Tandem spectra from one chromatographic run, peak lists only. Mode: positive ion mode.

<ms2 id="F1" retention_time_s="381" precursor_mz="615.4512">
<moz>89.060 133.086 177.112 227.201 228.204 597.421 598.425 615.452</moz>
<I>50 51 24 999 146 112 40 129</I>
</ms2>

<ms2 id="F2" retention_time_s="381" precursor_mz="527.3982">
<moz>89.060 133.086 227.201 228.204 509.368 510.373 527.399</moz>
<I>27 35 999 153 145 40 58</I>
</ms2>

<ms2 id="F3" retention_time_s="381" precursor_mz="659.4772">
<moz>89.060 133.086 177.111 227.201 228.204 641.447 642.451 659.478</moz>
<I>61 61 27 999 160 97 34 170</I>
</ms2>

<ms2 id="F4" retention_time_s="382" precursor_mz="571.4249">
<moz>89.060 133.085 227.201 228.204 553.395 554.398 571.424</moz>
<I>41 42 999 143 151 50 90</I>
</ms2>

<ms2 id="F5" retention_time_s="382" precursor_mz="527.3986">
<moz>89.060 133.086 227.201 228.204 509.368 510.372 527.399</moz>
<I>29 31 999 145 151 49 47</I>
</ms2>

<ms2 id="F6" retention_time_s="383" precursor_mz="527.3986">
<moz>89.060 133.086 227.201 228.204 509.369 510.372 527.398</moz>
<I>31 34 999 151 142 43 48</I>
</ms2>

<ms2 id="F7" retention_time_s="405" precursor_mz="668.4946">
<moz>89.059 227.199 307.264 325.275 427.285 487.304 547.328 607.345 665.384 668.494</moz>
<I>415 263 547 801 265 582 470 999 639 715</I>
</ms2>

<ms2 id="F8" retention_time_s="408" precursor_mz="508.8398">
<moz>89.061 133.084 177.112 211.207 227.199 255.231 256.235 447.273 500.327 507.292</moz>
<I>78 62 69 50 51 999 225 67 64 71</I>
</ms2>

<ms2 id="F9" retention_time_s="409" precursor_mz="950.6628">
<moz>89.060 117.090 133.085 177.110 255.231 256.237 283.259 299.255 895.468 950.667</moz>
<I>53 24 119 42 999 133 30 26 28 431</I>
</ms2>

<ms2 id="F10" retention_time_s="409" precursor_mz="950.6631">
<moz>89.061 133.086 177.111 255.232 256.236 257.238 933.645 947.072 948.572 950.664</moz>
<I>59 98 51 999 202 30 21 20 27 660</I>
</ms2>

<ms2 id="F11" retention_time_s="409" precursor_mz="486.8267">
<moz>81.070 89.060 133.086 144.078 211.205 233.225 255.231 256.236 413.295 485.315</moz>
<I>46 133 96 38 85 35 999 196 36 47</I>
</ms2>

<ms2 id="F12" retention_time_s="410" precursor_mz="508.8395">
<moz>87.042 89.061 133.087 211.203 227.200 255.233 256.236 447.269 507.290 508.836</moz>
<I>43 114 53 42 170 999 104 42 118 47</I>
</ms2>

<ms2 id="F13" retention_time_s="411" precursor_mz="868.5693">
<moz>89.062 133.087 255.231 256.237 257.239 639.356 864.618 865.626 866.624 868.570</moz>
<I>13 35 88 85 21 23 46 41 15 999</I>
</ms2>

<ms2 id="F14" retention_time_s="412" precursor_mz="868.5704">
<moz>89.058 133.085 255.232 256.235 257.238 639.354 640.359 864.615 865.612 868.570</moz>
<I>19 18 85 82 35 17 13 55 50 999</I>
</ms2>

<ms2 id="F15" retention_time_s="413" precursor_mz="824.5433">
<moz>89.060 255.232 256.236 257.234 595.332 820.592 821.588 824.544</moz>
<I>23 65 52 23 20 59 27 999</I>
</ms2>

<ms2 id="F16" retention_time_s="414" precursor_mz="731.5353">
<moz>89.060 133.086 255.232 256.235 713.506 714.504 731.535</moz>
<I>55 62 999 166 54 23 165</I>
</ms2>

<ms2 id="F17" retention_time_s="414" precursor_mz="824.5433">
<moz>89.059 133.087 255.231 256.235 257.237 595.328 820.592 821.599 824.544</moz>
<I>14 14 68 68 28 22 41 37 999</I>
</ms2>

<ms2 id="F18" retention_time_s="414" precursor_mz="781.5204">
<moz>779.514 781.519</moz>
<I>999 115</I>
</ms2>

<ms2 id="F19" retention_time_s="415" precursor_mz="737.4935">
<moz>735.488 737.494</moz>
<I>999 106</I>
</ms2>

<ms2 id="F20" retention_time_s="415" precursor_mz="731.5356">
<moz>89.060 133.086 177.112 255.232 256.235 257.239 713.504 714.509 731.535</moz>
<I>59 63 27 999 158 21 63 22 164</I>
</ms2>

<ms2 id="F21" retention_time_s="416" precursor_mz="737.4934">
<moz>735.488 737.494</moz>
<I>999 102</I>
</ms2>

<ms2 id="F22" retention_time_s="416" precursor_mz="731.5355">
<moz>89.060 133.086 255.232 256.235 713.505 731.535</moz>
<I>46 66 999 177 62 170</I>
</ms2>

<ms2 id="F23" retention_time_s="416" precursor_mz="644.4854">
<moz>89.060 133.086 255.232 256.235 625.453 626.457 642.479 644.487</moz>
<I>39 45 999 169 99 39 358 32</I>
</ms2>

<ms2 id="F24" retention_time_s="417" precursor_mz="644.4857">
<moz>89.060 133.085 255.232 256.235 625.453 626.456 642.480 644.488</moz>
<I>43 52 999 179 111 38 393 29</I>
</ms2>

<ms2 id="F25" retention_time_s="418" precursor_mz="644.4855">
<moz>89.060 133.086 255.232 256.235 625.452 626.458 642.480 644.487</moz>
<I>42 42 999 177 103 33 373 30</I>
</ms2>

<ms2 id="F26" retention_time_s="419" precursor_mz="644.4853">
<moz>89.060 133.086 255.232 256.236 625.453 626.457 642.479 644.484</moz>
<I>40 44 999 181 107 41 410 33</I>
</ms2>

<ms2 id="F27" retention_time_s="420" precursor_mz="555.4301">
<moz>89.060 133.086 255.232 256.235 537.399 538.403 555.429</moz>
<I>23 33 999 159 153 52 70</I>
</ms2>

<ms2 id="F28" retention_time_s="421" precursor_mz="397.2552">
<moz>106.076 155.074 195.118 206.115 236.937 246.002 278.202 364.999 380.312 397.253</moz>
<I>34 44 38 54 47 48 47 59 38 999</I>
</ms2>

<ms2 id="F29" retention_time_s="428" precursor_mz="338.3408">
<moz>79.054 83.086 86.095 99.085 142.122 165.162 166.165 173.132 211.175 282.092</moz>
<I>659 999 638 680 617 595 595 510 680 531</I>
</ms2>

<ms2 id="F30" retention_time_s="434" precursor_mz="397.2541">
<moz>87.044 95.049 107.087 113.057 124.086 245.226 255.150 255.217 395.360 397.254</moz>
<I>144 103 103 113 96 178 147 110 123 999</I>
</ms2>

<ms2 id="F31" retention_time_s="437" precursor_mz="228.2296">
<moz>83.085 84.079 153.127 210.221 216.961 228.233</moz>
<I>79 70 42 81 38 999</I>
</ms2>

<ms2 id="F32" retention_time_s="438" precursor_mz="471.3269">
<moz>95.087 133.103 155.132 168.105 192.110 233.230 299.260 451.366 469.312 471.331</moz>
<I>155 107 107 119 99 181 124 161 130 999</I>
</ms2>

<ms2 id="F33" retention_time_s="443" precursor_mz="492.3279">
<moz>81.069 89.059 171.139 177.115 227.200 283.263 284.265 297.241 373.207 435.303</moz>
<I>44 145 156 154 49 999 202 116 46 63</I>
</ms2>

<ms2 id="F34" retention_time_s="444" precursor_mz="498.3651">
<moz>89.060 95.086 97.103 133.085 283.263 284.268 479.399 492.332 495.335 496.331</moz>
<I>86 44 35 43 999 118 53 62 42 57</I>
</ms2>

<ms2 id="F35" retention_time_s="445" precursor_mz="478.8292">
<moz>81.070 89.059 95.084 133.085 177.115 221.142 239.238 240.238 283.263 284.266</moz>
<I>36 146 43 245 90 70 83 69 999 214</I>
</ms2>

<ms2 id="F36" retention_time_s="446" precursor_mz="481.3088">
<moz>83.087 89.060 133.086 177.114 239.237 283.263 284.267 285.273 479.336 481.306</moz>
<I>35 153 171 92 62 744 127 60 52 999</I>
</ms2>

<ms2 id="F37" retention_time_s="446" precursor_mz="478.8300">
<moz>89.057 133.085 134.087 171.140 177.109 219.125 239.231 283.262 284.266 470.321</moz>
<I>54 55 41 61 56 39 40 999 294 46</I>
</ms2>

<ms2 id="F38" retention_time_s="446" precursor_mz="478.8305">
<moz>89.062 133.087 177.113 199.164 221.143 239.239 265.162 283.262 284.266 470.827</moz>
<I>150 89 69 68 35 70 39 999 149 67</I>
</ms2>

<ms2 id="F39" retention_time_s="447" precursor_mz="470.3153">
<moz>89.061 92.053 97.103 133.086 239.238 283.262 284.266 377.222 467.286 470.319</moz>
<I>86 60 120 225 97 999 268 76 103 106</I>
</ms2>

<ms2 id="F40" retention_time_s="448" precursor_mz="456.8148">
<moz>89.060 133.088 155.094 221.144 239.197 283.264 284.268 287.233 325.273 336.257</moz>
<I>163 124 46 51 48 999 166 52 48 47</I>
</ms2>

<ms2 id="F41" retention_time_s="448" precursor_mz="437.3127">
<moz>89.060 98.984 109.103 169.112 177.112 235.238 283.262 284.270 377.265 435.307</moz>
<I>231 686 190 117 255 127 999 121 153 224</I>
</ms2>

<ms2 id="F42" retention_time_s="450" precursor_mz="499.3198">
<moz>80.056 89.060 155.101 177.110 262.264 309.283 317.279 381.306 497.338 499.324</moz>
<I>124 137 148 145 120 135 133 129 156 999</I>
</ms2>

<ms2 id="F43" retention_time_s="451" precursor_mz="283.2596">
<moz>84.081 87.046 95.086 204.182 209.183 214.899 231.897 259.869 265.206 265.247</moz>
<I>756 648 999 621 729 756 567 729 567 702</I>
</ms2>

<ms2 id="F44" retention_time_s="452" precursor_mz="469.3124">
<moz>89.064 124.082 159.093 205.095 266.187 293.250 309.282 322.307 465.739 469.313</moz>
<I>41 33 115 58 32 48 92 44 32 999</I>
</ms2>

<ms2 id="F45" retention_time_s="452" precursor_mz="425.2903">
<moz>85.100 117.094 121.101 138.097 151.147 173.131 280.288 283.265 309.272 425.290</moz>
<I>53 40 53 38 47 42 40 55 42 999</I>
</ms2>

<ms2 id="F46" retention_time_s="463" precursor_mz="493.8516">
<moz>89.058 117.089 133.086 177.110 210.126 283.263 284.269 477.376 485.335 485.840</moz>
<I>196 89 269 133 47 999 170 193 54 62</I>
</ms2>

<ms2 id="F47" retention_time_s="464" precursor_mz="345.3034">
<moz>83.083 109.105 136.066 239.240 243.019 257.213 283.188 283.261 284.268 302.240</moz>
<I>103 56 64 62 45 45 51 999 144 47</I>
</ms2>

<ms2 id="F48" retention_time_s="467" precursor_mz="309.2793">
<moz>83.088 111.116 169.105 170.153 218.870 220.884 275.279 290.882 307.299 309.281</moz>
<I>66 79 92 54 46 51 115 59 71 999</I>
</ms2>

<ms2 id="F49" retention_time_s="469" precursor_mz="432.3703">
<moz>89.058 98.983 116.069 168.115 177.171 197.014 283.258 309.279 310.278 355.284</moz>
<I>108 392 64 59 71 74 61 999 310 77</I>
</ms2>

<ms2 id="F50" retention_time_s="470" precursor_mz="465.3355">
<moz>131.084 173.157 199.132 226.043 263.239 281.156 283.260 372.104 405.297 463.343</moz>
<I>248 270 233 248 248 292 321 248 999 299</I>
</ms2>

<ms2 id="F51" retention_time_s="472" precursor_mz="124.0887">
<moz>83.060 116.972 124.086</moz>
<I>75 44 999</I>
</ms2>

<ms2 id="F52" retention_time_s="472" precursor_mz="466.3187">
<moz>97.108 102.067 146.096 181.163 195.123 226.116 289.292 380.353 392.306 405.318</moz>
<I>693 516 580 628 467 548 999 516 516 548</I>
</ms2>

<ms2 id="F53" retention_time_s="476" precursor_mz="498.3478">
<moz>87.046 89.060 133.085 177.113 311.294 312.298 485.290 495.311 495.826 498.346</moz>
<I>129 196 338 140 999 202 74 156 124 255</I>
</ms2>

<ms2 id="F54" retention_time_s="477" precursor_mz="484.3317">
<moz>89.059 95.084 133.086 202.111 227.201 267.263 311.295 312.296 351.204 482.352</moz>
<I>116 67 133 59 53 74 999 290 58 62</I>
</ms2>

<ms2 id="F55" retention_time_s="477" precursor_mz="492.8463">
<moz>89.060 95.087 124.080 133.086 171.137 177.112 199.173 297.279 311.294 312.294</moz>
<I>81 54 39 211 64 102 58 45 999 134</I>
</ms2>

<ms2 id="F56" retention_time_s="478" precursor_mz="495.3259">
<moz>89.060 133.085 171.142 177.111 199.165 265.163 311.294 312.298 313.302 495.323</moz>
<I>124 191 41 86 36 35 999 156 36 746</I>
</ms2>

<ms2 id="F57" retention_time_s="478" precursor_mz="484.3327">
<moz>89.059 173.157 188.110 221.137 267.266 311.293 312.298 464.407 481.353 482.346</moz>
<I>136 57 90 56 58 999 257 116 118 62</I>
</ms2>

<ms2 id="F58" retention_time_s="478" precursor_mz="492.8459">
<moz>89.059 97.102 133.086 177.115 221.139 227.195 267.263 311.294 312.299 351.205</moz>
<I>193 35 102 58 32 50 43 999 248 56</I>
</ms2>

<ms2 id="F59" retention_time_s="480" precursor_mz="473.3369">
<moz>89.058 117.091 133.086 177.110 227.199 267.267 311.293 312.293 313.305 471.323</moz>
<I>145 52 276 165 54 53 999 208 98 85</I>
</ms2>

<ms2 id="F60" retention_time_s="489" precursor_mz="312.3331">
<moz>79.054 83.084 88.076 97.101 102.093 121.104 147.081 293.089 297.179 310.310</moz>
<I>433 999 916 533 483 466 749 416 450 899</I>
</ms2>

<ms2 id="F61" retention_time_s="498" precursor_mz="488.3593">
<moz>89.060 133.087 177.113 239.173 265.171 291.304 313.274 431.355 485.379 486.381</moz>
<I>153 166 189 139 143 146 133 232 999 259</I>
</ms2>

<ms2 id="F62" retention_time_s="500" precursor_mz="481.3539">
<moz>81.070 98.988 270.182 277.210 283.254 284.264 313.274 464.290 474.687 479.336</moz>
<I>518 555 481 722 685 389 796 518 444 999</I>
</ms2>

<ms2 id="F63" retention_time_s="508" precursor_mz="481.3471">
<moz>80.055 99.115 103.037 237.251 241.125 285.277 373.183 386.265 462.398 481.351</moz>
<I>87 92 75 77 87 92 90 95 85 999</I>
</ms2>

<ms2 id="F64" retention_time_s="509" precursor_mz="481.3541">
<moz>89.062 111.116 131.084 189.173 381.344 461.378 462.383 465.335 477.450 481.355</moz>
<I>84 70 75 72 81 70 72 68 90 999</I>
</ms2>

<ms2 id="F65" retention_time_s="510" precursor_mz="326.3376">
<moz>87.045 97.101 136.085 171.117 172.133 283.173 283.321 284.294 285.295 324.358</moz>
<I>27 23 37 38 25 29 22 999 178 35</I>
</ms2>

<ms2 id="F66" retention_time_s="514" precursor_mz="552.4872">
<moz>89.060 133.086 177.114 282.279 311.295 312.297 535.457 536.461 550.429 552.483</moz>
<I>303 145 79 105 462 112 999 298 170 370</I>
</ms2>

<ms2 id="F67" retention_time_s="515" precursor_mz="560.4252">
<moz>115.109 117.091 173.154 233.178 283.261 291.218 311.297 339.329 557.438 558.444</moz>
<I>160 249 115 96 101 88 179 99 999 377</I>
</ms2>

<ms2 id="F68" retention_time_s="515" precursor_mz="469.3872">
<moz>99.121 171.135 194.121 235.252 311.294 424.432 466.477 466.533 467.330 469.386</moz>
<I>11 10 10 11 12 10 10 31 221 999</I>
</ms2>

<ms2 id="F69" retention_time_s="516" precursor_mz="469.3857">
<moz>109.104 133.097 227.176 228.206 272.085 466.495 466.542 467.335 467.535 469.385</moz>
<I>14 15 16 16 16 17 33 185 36 999</I>
</ms2>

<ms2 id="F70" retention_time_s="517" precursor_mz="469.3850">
<moz>169.087 249.132 307.270 375.374 377.307 449.413 466.527 467.335 467.544 469.385</moz>
<I>26 34 27 37 39 26 39 192 65 999</I>
</ms2>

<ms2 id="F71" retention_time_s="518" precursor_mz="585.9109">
<moz>79.056 149.133 157.122 227.201 255.232 345.353 346.355 582.415 582.901 583.412</moz>
<I>109 95 87 999 81 82 89 195 268 205</I>
</ms2>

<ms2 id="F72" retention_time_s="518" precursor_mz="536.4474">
<moz>81.029 81.075 83.090 88.975 198.912 282.283 311.295 312.299 355.078 474.383</moz>
<I>105 118 177 141 151 695 999 229 115 111</I>
</ms2>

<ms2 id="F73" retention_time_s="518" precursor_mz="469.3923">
<moz>149.040 162.913 299.249 331.334 370.221 425.448 466.478 467.331 467.512 469.386</moz>
<I>35 38 52 44 39 42 42 137 61 999</I>
</ms2>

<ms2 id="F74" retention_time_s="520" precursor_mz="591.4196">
<moz>117.090 227.200 233.171 310.311 311.292 339.326 588.383 588.881 589.396 591.426</moz>
<I>329 999 199 468 261 255 542 471 659 676</I>
</ms2>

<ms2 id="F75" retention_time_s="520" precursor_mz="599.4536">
<moz>81.032 87.043 115.111 117.088 173.155 227.200 255.231 345.347 596.392 599.449</moz>
<I>50 84 36 62 86 264 36 39 55 999</I>
</ms2>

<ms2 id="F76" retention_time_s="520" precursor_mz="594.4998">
<moz>133.087 310.307 327.331 339.325 340.328 577.467 591.434 592.420 592.473 594.495</moz>
<I>82 272 85 999 225 130 140 164 114 286</I>
</ms2>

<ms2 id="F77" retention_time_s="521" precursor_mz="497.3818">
<moz>87.040 98.981 123.123 153.000 283.189 283.259 378.360 435.339 494.559 497.381</moz>
<I>45 82 76 51 41 74 53 51 158 999</I>
</ms2>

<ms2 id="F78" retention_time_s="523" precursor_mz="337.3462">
<moz>81.069 83.087 95.082 99.118 100.077 124.124 127.143 158.135 254.302 337.350</moz>
<I>53 65 101 55 73 69 52 57 69 999</I>
</ms2>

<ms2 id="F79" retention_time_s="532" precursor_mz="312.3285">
<moz>85.099 97.095 226.216 233.988 239.153 271.279 294.307 310.314 310.806 312.326</moz>
<I>88 51 86 60 66 143 57 163 51 999</I>
</ms2>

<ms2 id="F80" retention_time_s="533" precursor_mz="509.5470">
<moz>89.060 98.982 99.113 228.243 256.261 284.290 311.296 311.350 316.219 509.547</moz>
<I>59 78 61 59 161 95 96 57 56 999</I>
</ms2>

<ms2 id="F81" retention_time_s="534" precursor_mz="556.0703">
<moz>87.044 89.062 117.092 124.089 175.136 186.124 233.178 407.315 553.408 554.414</moz>
<I>177 87 237 89 199 150 112 122 999 514</I>
</ms2>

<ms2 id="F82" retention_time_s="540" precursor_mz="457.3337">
<moz>95.086 98.982 123.074 153.008 339.152 390.730 455.331</moz>
<I>999 372 627 431 451 333 353</I>
</ms2>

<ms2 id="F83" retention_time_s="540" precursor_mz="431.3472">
<moz>98.984 133.090 151.074 168.076 198.188 415.270 429.283 429.326 429.372 431.350</moz>
<I>999 84 154 102 102 102 242 100 203 347</I>
</ms2>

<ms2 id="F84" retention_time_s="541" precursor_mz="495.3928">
<moz>98.984 113.132 117.097 133.077 263.271 267.168 385.368 435.362 475.477 493.556</moz>
<I>999 67 61 59 63 109 63 150 71 59</I>
</ms2>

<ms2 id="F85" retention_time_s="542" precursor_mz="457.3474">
<moz>153.005 171.012 177.127 191.903 242.278 341.259 385.224 411.272 455.440 457.342</moz>
<I>71 91 101 84 104 81 71 219 77 999</I>
</ms2>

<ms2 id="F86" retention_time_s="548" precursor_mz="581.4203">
<moz>117.093 227.209 233.173 255.236 273.188 282.280 313.298 324.291 559.874 577.908</moz>
<I>813 999 593 561 463 431 406 406 642 382</I>
</ms2>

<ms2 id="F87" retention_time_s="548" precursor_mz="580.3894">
<moz>81.031 117.089 175.129 186.109 204.150 227.199 233.177 255.231 311.308 580.389</moz>
<I>410 215 232 169 271 549 182 311 139 999</I>
</ms2>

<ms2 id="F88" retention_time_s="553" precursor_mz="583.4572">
<moz>81.032 117.090 175.139 177.112 241.180 368.358 546.039 574.391 581.435 583.453</moz>
<I>192 305 82 70 66 82 78 76 391 999</I>
</ms2>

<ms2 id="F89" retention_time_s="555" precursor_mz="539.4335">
<moz>256.255 281.291 282.279 299.311 311.292 331.073 369.369 537.288 537.520 539.429</moz>
<I>220 101 681 104 113 110 156 174 195 999</I>
</ms2>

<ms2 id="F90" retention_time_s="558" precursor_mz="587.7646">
<moz>117.092 146.110 157.122 175.131 233.177 319.083 327.954 332.226 349.293 584.455</moz>
<I>381 340 353 999 374 238 224 272 224 387</I>
</ms2>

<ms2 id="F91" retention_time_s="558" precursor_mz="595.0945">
<moz>99.080 108.090 117.091 175.133 186.127 233.173 259.852 291.219 310.310 593.591</moz>
<I>169 169 546 999 298 450 165 182 433 294</I>
</ms2>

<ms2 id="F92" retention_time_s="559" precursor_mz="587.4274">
<moz>111.980 117.089 137.108 175.133 204.152 354.284 575.551 583.924 584.392 587.424</moz>
<I>273 999 367 846 290 282 256 367 308 538</I>
</ms2>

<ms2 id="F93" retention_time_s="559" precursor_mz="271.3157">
<moz>88.077 99.115 124.088 189.078 271.319</moz>
<I>341 265 405 329 999</I>
</ms2>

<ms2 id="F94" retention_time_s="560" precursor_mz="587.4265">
<moz>87.039 117.090 146.109 175.132 176.134 234.193 349.262 371.371 558.026 584.404</moz>
<I>275 534 456 999 353 353 284 293 344 508</I>
</ms2>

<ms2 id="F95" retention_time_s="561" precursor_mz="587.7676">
<moz>87.045 117.090 175.131 178.141 199.169 234.179 309.286 455.977 534.264 585.459</moz>
<I>837 500 999 485 720 500 822 558 529 529</I>
</ms2>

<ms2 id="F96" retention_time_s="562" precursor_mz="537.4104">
<moz>201.166 237.171 255.232 281.297 282.280 283.279 299.307 300.303 534.500 537.415</moz>
<I>71 77 77 80 433 84 122 99 122 999</I>
</ms2>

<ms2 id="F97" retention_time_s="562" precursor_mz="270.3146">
<moz>92.049</moz>
<I>999</I>
</ms2>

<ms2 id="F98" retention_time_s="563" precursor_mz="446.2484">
<moz>93.074 191.176 347.259 399.226 400.239 418.306 443.179 443.344 444.363 446.242</moz>
<I>560 530 363 712 575 545 454 469 726 999</I>
</ms2>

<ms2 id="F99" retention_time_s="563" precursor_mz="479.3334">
<moz>98.985 124.937 193.088 216.131 281.302 309.276 431.368 435.360 436.357 462.383</moz>
<I>999 75 81 66 95 83 81 116 119 66</I>
</ms2>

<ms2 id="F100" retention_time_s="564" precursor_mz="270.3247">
<moz>85.102 167.051 213.123 268.263</moz>
<I>999 296 358 271</I>
</ms2>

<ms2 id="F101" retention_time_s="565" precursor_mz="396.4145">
<moz>107.091 158.960 173.179 233.172 269.227 299.159 339.257 349.306 379.305 396.420</moz>
<I>94 70 80 67 75 129 86 104 163 999</I>
</ms2>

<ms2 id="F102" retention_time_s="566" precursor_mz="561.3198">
<moz>124.085 282.279 309.339 310.309 541.397 558.385 559.380 559.466 559.509 561.328</moz>
<I>140 962 166 631 106 120 788 154 143 999</I>
</ms2>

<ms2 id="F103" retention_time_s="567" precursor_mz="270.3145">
<moz>85.099 99.115 270.318</moz>
<I>40 31 999</I>
</ms2>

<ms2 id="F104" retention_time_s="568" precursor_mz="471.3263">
<moz>117.091 147.118 151.059 163.145 197.098 275.284 285.171 409.352 469.308 471.330</moz>
<I>66 55 64 77 66 100 58 61 97 999</I>
</ms2>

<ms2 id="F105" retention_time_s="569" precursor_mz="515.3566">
<moz>87.042 175.124 283.186 464.997 468.378 495.815 496.328 512.502 513.504 515.353</moz>
<I>82 63 65 63 72 69 59 189 87 999</I>
</ms2>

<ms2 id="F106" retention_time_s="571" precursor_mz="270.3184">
<moz>168.063 171.077 261.900 270.314</moz>
<I>32 34 29 999</I>
</ms2>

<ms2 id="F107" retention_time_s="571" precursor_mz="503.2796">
<moz>152.116 156.062 256.265 263.269 300.720 437.970 457.267 501.275 501.339 503.280</moz>
<I>95 75 98 78 102 68 102 193 244 999</I>
</ms2>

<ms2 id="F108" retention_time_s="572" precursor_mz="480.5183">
<moz>87.044 98.986 157.014 268.174 283.171 311.129 436.976 465.264 465.375 480.512</moz>
<I>44 79 49 44 77 48 74 41 39 999</I>
</ms2>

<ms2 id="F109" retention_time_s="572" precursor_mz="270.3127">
<moz>85.099 86.105 113.130 149.134 165.109 189.113 254.245 270.316</moz>
<I>118 59 61 66 81 91 61 999</I>
</ms2>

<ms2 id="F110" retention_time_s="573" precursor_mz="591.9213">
<moz>210.163 227.200 228.200 282.283 310.314 311.321 575.327 588.540 589.374 589.423</moz>
<I>398 870 408 494 526 419 376 655 398 999</I>
</ms2>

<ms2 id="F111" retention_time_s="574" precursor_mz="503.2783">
<moz>135.119 242.245 339.150 353.232 417.280 457.285 481.537 501.295 501.344 503.285</moz>
<I>87 101 68 65 101 70 65 73 144 999</I>
</ms2>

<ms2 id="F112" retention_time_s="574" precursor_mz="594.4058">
<moz>101.101 228.199 283.259 310.312 311.313 313.272 468.337 591.923 592.429 594.405</moz>
<I>115 123 137 217 129 121 132 283 184 999</I>
</ms2>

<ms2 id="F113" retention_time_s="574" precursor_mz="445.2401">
<moz>100.081 144.076 180.070 209.208 299.174 400.243 427.365 443.307 443.333 445.242</moz>
<I>49 42 59 55 49 47 42 188 136 999</I>
</ms2>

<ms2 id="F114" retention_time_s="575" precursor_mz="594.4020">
<moz>87.056 212.790 227.204 310.310 311.309 328.348 501.522 591.595 592.419 594.406</moz>
<I>111 140 178 348 137 120 131 108 476 999</I>
</ms2>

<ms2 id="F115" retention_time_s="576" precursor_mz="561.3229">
<moz>124.089 133.089 282.281 310.311 327.336 516.321 559.272 559.380 559.519 561.324</moz>
<I>193 126 112 220 126 92 137 935 248 999</I>
</ms2>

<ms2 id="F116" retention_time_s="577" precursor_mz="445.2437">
<moz>90.974 165.094 217.119 295.312 353.319 399.232 400.341 442.308 443.305 445.243</moz>
<I>94 77 94 82 88 124 97 103 248 999</I>
</ms2>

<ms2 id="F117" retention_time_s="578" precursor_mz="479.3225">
<moz>98.986 117.092 124.938 283.277 284.291 435.354 459.277 465.379 476.490 479.321</moz>
<I>556 71 184 84 110 92 131 102 84 999</I>
</ms2>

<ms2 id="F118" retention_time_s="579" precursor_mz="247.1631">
<moz>124.001 124.085 125.090 148.086 165.118 189.108 190.119 206.136 228.232 247.162</moz>
<I>82 999 152 54 98 159 60 79 51 136</I>
</ms2>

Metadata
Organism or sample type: Homo sapiens
Mass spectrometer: maXis impact HD
Material: stool (fecal swab)
Extract: 90% ethanol-water
Method: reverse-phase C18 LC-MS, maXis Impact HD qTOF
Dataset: American Gut Phase 1 - Metabolomics
